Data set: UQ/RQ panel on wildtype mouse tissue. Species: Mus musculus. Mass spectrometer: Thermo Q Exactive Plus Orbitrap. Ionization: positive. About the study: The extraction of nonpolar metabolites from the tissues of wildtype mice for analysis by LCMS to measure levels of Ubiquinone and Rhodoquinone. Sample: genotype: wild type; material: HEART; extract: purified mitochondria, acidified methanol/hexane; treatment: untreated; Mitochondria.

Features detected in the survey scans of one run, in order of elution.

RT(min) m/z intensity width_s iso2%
7.35 746.561 1.6e4 17 -
7.36 820.605 1.7e4 9 -
7.36 604.609 1.5e4 20 -
7.36 834.594 1.4e4 10 -
7.37 787.601 1.6e4 6 -
7.37 648.472 1.6e4 7 -
7.39 652.638 1.4e4 45 -
7.43 854.585 1.4e4 7 -
7.44 797.530 1.4e4 10 -
7.45 733.549 1.5e4 12 -
7.45 840.569 1.4e4 5 -
7.46 832.639 1.6e4 19 -
7.47 782.563 1.6e4 50 -
7.48 661.506 2.4e4 34 -
7.49 777.590 1.8e4 18 -
7.49 624.608 1.4e4 9 -
7.52 792.588 2.1e4 5 -
7.52 780.549 1.9e4 10 -
7.52 705.518 1.5e4 17 -
7.53 835.576 2.5e4 49 -
7.53 791.556 1.7e4 32 -
7.53 749.539 1.5e4 5 -
7.53 819.602 1.5e4 19 -
7.54 879.619 3.0e4 15 -
7.54 923.769 3.0e4 5 -
7.54 898.749 1.9e4 4 -
7.55 920.701 1.7e4 32 -
7.57 832.650 2.1e4 20 -
7.57 673.536 1.8e4 11 -
7.57 656.525 1.6e4 46 -
7.57 907.800 1.4e4 5 -
7.58 759.574 1.8e4 75 -
7.58 818.468 1.6e4 30 -
7.58 797.519 1.4e4 6 -
7.59 643.520 1.7e4 49 -
7.59 858.664 1.6e4 20 -
7.59 700.564 1.5e4 17 -
7.60 645.502 2.2e4 60 -
7.60 863.616 2.0e4 49 -
7.60 749.544 1.4e4 6 -
7.61 776.581 2.2e4 46 -
7.62 907.786 2.0e4 7 -
7.62 965.724 1.4e4 8 -
7.63 686.543 2.2e4 12 -
7.64 881.770 3.0e4 10 -
7.64 877.813 2.6e4 9 -
7.64 809.581 1.5e4 6 -
7.64 673.527 1.5e4 5 -
7.66 614.484 3.3e4 75 -
7.67 898.754 2.3e4 9 -
7.67 601.466 2.0e4 10 -
7.67 814.643 1.8e4 73 -
7.67 878.815 1.5e4 11 -
7.67 619.435 1.5e4 41 -
7.67 733.559 1.4e4 6 -
7.70 871.721 2.3e4 8 -
7.70 757.465 1.8e4 75 -
7.70 797.536 1.5e4 10 -
7.72 850.789 2.4e4 7 -
7.72 686.532 2.3e4 5 -
7.72 894.708 1.7e4 26 -
7.72 717.557 1.6e4 42 -
7.72 855.742 1.6e4 9 -
7.72 808.580 1.5e4 54 -
7.73 787.606 1.9e4 25 -
7.73 858.672 1.6e4 19 -
7.76 759.572 1.9e4 7 -
7.76 673.528 1.8e4 5 -
7.76 627.666 1.7e4 15 -
7.76 951.646 1.4e4 7 -
7.76 677.485 1.4e4 2 -
7.78 700.551 1.5e4 6 -
7.79 879.614 2.4e4 22 -
7.79 819.605 1.5e4 10 -
7.80 744.580 1.9e4 63 -
7.80 605.520 1.7e4 4 -
7.80 818.472 1.6e4 15 -
7.80 687.403 1.5e4 22 -
7.80 726.465 1.4e4 14 -
7.82 645.501 2.1e4 30 -
7.82 666.464 1.5e4 69 -
7.82 774.587 1.5e4 6 -
7.83 642.510 3.0e4 88 -
7.83 631.541 2.7e4 20 -
7.86 834.605 1.5e4 43 -
7.86 789.624 1.4e4 4 -
7.88 686.542 2.7e4 6 -
7.88 649.440 1.8e4 20 -
7.88 759.579 1.7e4 4 -
7.88 818.456 1.5e4 5 -
7.89 748.549 2.5e4 11 -
7.89 792.580 2.0e4 20 -
7.89 907.648 2.0e4 22 -
7.89 761.586 1.9e4 72 -
7.89 896.730 1.6e4 9 -
7.89 677.481 1.6e4 10 -
7.89 804.605 1.5e4 45 -
7.90 673.536 1.8e4 15 -
7.90 880.615 1.7e4 15 -
7.91 811.567 1.7e4 11 -
7.91 659.513 1.5e4 16 -
7.91 777.586 1.5e4 8 -
7.94 748.551 2.5e4 21 -
7.95 818.471 1.7e4 17 -
7.95 808.576 1.6e4 18 -
7.96 767.534 2.0e4 9 -
7.96 705.512 1.5e4 17 -
7.98 686.543 2.5e4 7 -
7.98 726.455 1.4e4 8 -
7.99 682.482 2.0e4 6 -
8.01 658.510 3.1e4 129 -
8.01 605.417 1.9e4 41 -
8.01 921.721 1.8e4 3 -
8.01 832.650 1.7e4 11 -
8.01 690.528 1.7e4 19 -
8.01 707.488 1.5e4 13 -
8.01 759.574 1.7e4 7 -
8.02 638.642 2.5e4 5 -
8.02 635.464 3.1e4 3 -
8.02 792.584 1.9e4 1 -
8.02 649.437 1.6e4 3 -
8.03 806.587 1.4e4 2 -
8.03 793.589 2.2e4 4 -
8.04 710.505 1.8e4 24 -
8.04 706.510 1.6e4 33 -
8.04 858.667 1.6e4 4 -
8.04 861.490 1.4e4 5 -
8.04 751.523 1.7e4 2 -
8.05 690.527 1.9e4 4 -
8.05 762.562 1.6e4 2 -
8.05 601.469 2.1e4 27 -
8.05 731.488 1.5e4 1 -
8.05 767.533 1.9e4 6 -
8.05 774.589 1.7e4 2 -
8.05 659.506 1.6e4 2 -
8.05 880.628 1.5e4 1 -
8.06 730.556 2.0e4 1 -
8.06 673.529 1.5e4 2 -
8.06 919.706 1.4e4 2 -
8.07 920.702 2.1e4 8 -
8.07 797.525 1.5e4 3 -
8.07 661.503 2.2e4 5 -
8.08 633.646 2.1e4 3 -
8.08 774.578 1.7e4 2 -
8.08 686.543 2.1e4 3 -
8.08 896.726 2.0e4 9 -
8.08 832.648 1.7e4 3 -
8.09 704.516 2.3e4 103 -
8.09 792.574 2.0e4 2 -
8.09 689.531 1.9e4 20 -
8.09 746.566 1.9e4 42 -
8.09 648.471 1.5e4 2 -
8.09 793.597 2.3e4 11 -
8.09 858.672 1.9e4 3 -
8.09 677.485 1.6e4 3 -
8.09 707.493 1.5e4 4 -
8.09 789.620 1.5e4 3 -
8.09 811.558 1.4e4 1 -
8.09 777.589 1.4e4 6 -
8.09 727.458 1.4e4 2 -
8.09 840.542 1.6e4 3 -
8.09 649.443 1.6e4 5 -
8.09 643.368 1.6e4 6 -
8.09 879.611 2.7e4 3 -
8.10 863.621 1.7e4 3 -
8.11 730.559 2.1e4 3 -
8.11 761.579 1.5e4 1 -
8.12 690.533 1.6e4 1 -
8.12 677.488 1.6e4 2 -
8.12 661.508 2.1e4 3 -
8.12 784.580 2.1e4 61 -
8.12 879.628 2.0e4 3 -
8.12 832.645 1.6e4 2 -
8.12 780.545 1.5e4 1 -
8.13 919.714 2.5e4 2 -
8.13 717.557 1.6e4 23 -
8.13 738.540 1.4e4 3 -
8.13 730.563 2.1e4 2 -
8.14 787.601 1.6e4 1 -
8.14 631.553 1.9e4 1 -
8.14 649.447 1.6e4 1 -
8.15 767.530 2.0e4 1 -
8.15 761.586 2.0e4 2 -
8.15 706.513 1.4e4 5 -
8.15 751.521 1.9e4 6 -
8.16 707.490 1.8e4 4 -
8.16 863.618 1.6e4 3 -
8.16 633.649 1.8e4 2 -
8.16 774.576 2.1e4 1 -
8.16 757.468 1.4e4 1 -
8.16 648.471 1.4e4 3 -
8.16 785.591 1.4e4 4 -
8.16 686.541 2.5e4 4 -
8.16 605.415 2.1e4 8 -
8.16 793.603 1.9e4 2 -
8.16 689.529 1.8e4 3 -
8.16 797.531 1.8e4 2 -
8.16 731.492 1.7e4 1 -
8.16 649.436 1.7e4 2 -
8.16 911.713 1.4e4 7 -
